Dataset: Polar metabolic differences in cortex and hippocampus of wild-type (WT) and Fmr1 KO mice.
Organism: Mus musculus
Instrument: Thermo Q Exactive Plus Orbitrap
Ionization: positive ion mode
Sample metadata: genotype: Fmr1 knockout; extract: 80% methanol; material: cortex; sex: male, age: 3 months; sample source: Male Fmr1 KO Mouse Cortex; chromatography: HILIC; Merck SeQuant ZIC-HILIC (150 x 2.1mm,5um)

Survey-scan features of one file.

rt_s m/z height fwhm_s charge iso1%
674 840.450 4.4e5 26 - -
674 987.701 3.6e5 17 - -
674 932.607 3.5e5 15 3 98
674 987.819 3.3e5 10 - -
674 989.995 3.2e5 16 - -
674 934.996 2.6e5 13 - -
674 933.386 2.5e5 20 - -
674 935.939 2.4e5 17 - -
674 986.113 2.3e5 23 1 37
674 987.349 2.1e5 19 - -
674 97.992 2.0e5 31 - -
674 933.218 2.0e5 20 - -
674 985.114 1.9e5 19 - -
674 930.661 1.4e5 10 - -
674 109.856 1.3e5 22 - -
674 990.584 1.0e5 16 - -
674 103.765 1.0e5 25 - -
674 884.208 9.7e4 12 - -
674 880.472 8.2e4 10 - -
674 103.771 7.8e4 16 - -
676 988.291 5.1e5 19 - -
676 884.419 4.5e5 10 - -
676 987.937 2.4e5 10 - -
676 989.174 2.2e5 26 1 90
676 990.875 2.2e5 17 - -
676 840.750 2.2e5 23 - -
676 883.840 1.9e5 19 - -
676 883.736 1.6e5 32 - -
676 931.276 1.6e5 20 - -
676 933.331 1.6e5 25 - -
676 800.762 1.5e5 15 - -
676 839.502 1.4e5 10 - -
676 887.107 1.4e5 20 - -
676 932.057 1.3e5 17 2 153
676 986.525 1.2e5 6 - -
676 984.643 1.1e5 12 - -
676 109.843 1.0e5 22 - -
676 839.850 1.0e5 12 - -
676 883.314 7.4e4 13 - -
677 934.165 6.4e5 19 1 38
677 840.649 4.1e5 17 - -
677 987.643 3.8e5 17 - -
677 840.399 3.3e5 20 - -
677 987.525 3.1e5 17 - -
677 932.497 2.4e5 22 2 134
677 991.292 1.5e5 31 - -
677 984.174 1.5e5 12 - -
677 109.862 9.4e4 23 - -
677 109.869 7.4e4 16 - -
679 934.942 2.8e5 26 - -
679 935.884 2.4e5 16 - -
679 934.830 2.2e5 13 3 112
679 986.292 2.1e5 13 - -
679 885.104 1.9e5 28 - -
679 931.163 1.8e5 9 - -
679 989.233 1.7e5 23 1 69
679 406.145 1.5e5 22 - -
679 933.163 1.4e5 12 - -
679 882.419 1.3e5 17 - -
679 237.164 1.3e5 71 - -
679 109.849 1.3e5 23 - -
679 929.436 1.2e5 13 - -
679 800.526 1.2e5 9 - -
679 144.138 1.1e5 54 - -
679 103.753 1.1e5 25 - -
679 109.836 1.0e5 23 - -
679 109.829 9.5e4 19 - -
679 190.107 7.2e4 9 - -
680 989.056 5.7e5 23 1 38
680 130.086 3.7e5 22 - -
680 933.053 2.8e5 35 - -
680 884.367 2.4e5 23 - -
680 989.878 2.2e5 33 - -
680 990.758 2.1e5 28 - -
680 986.054 2.0e5 23 - -
680 935.275 1.9e5 13 - -
680 800.620 1.9e5 28 - -
680 990.995 1.6e5 20 - -
680 886.681 1.6e5 15 - -
680 233.149 1.4e5 16 - -
680 353.003 1.0e5 17 - -
680 986.817 9.6e4 10 - -
680 103.734 9.0e4 19 - -
680 252.073 8.8e4 12 - -
680 131.118 5.8e4 7 - -
682 932.886 4.9e5 9 - -
682 932.774 4.9e5 6 - -
682 884.946 4.7e5 29 - -
682 840.599 4.3e5 22 - -
682 885.052 2.9e5 26 - -
682 840.699 2.7e5 9 - -
682 987.879 2.4e5 22 - -
682 931.220 2.3e5 15 - -
682 883.946 2.2e5 7 - -
682 84.081 2.1e5 23 - -
682 486.063 1.7e5 13 - -
682 881.626 1.5e5 10 - -
682 886.734 1.4e5 23 - -
682 107.071 6.9e4 9 - -
683 840.349 4.2e5 17 - -
